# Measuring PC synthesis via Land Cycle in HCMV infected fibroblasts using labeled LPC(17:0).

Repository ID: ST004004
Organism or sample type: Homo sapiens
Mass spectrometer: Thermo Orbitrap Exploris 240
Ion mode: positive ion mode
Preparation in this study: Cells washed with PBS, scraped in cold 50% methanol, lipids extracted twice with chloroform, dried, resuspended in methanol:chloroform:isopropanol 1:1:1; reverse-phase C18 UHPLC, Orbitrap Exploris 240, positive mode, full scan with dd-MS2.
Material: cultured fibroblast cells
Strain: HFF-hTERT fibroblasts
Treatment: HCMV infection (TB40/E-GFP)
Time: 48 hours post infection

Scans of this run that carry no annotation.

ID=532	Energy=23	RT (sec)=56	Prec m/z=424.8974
Ion m/z	relative abundance
59.927	100
126.169	82
188.120	84
359.439	88

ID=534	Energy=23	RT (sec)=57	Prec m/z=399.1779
Ion m/z	relative abundance
68.281	3
82.436	3
83.248	3
86.730	3
142.820	3
234.498	3
370.067	3
399.178	100

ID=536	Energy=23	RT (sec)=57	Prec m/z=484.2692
Ion m/z	relative abundance
143.115	38
145.160	36
207.826	33
208.219	31
220.117	37
423.460	40
484.275	100

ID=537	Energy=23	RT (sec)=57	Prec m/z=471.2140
Ion m/z	relative abundance
166.479	14
190.503	14
307.539	13
365.444	14
471.215	100

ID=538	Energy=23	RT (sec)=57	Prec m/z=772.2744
Ion m/z	relative abundance
114.861	79
118.869	77
122.997	69
239.095	100
274.697	77
288.322	86
745.851	76

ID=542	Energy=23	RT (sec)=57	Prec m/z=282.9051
Ion m/z	relative abundance
135.104	100
217.272	96

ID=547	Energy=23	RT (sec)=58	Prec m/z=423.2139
Ion m/z	relative abundance
138.165	7
280.978	8
303.714	8
394.985	8
423.214	100

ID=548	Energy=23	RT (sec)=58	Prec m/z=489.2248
Ion m/z	relative abundance
121.928	7
196.105	7
216.005	7
279.314	7
284.871	7
489.225	100

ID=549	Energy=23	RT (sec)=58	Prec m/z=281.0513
Ion m/z	relative abundance
66.596	48
70.763	44
83.727	43
113.576	51
128.269	45
158.588	41
162.441	41
281.051	100

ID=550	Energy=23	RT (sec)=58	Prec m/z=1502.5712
Ion m/z	relative abundance
165.900	78
201.773	97
257.221	100
496.826	94
1016.564	87
1263.917	100

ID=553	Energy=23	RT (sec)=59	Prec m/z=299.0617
Ion m/z	relative abundance
54.737	68
57.856	59
58.771	56
60.531	65
60.624	60
67.270	55
73.636	61
299.064	100

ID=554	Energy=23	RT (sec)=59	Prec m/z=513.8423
Ion m/z	relative abundance
152.807	98
156.219	100
163.306	89
163.795	96
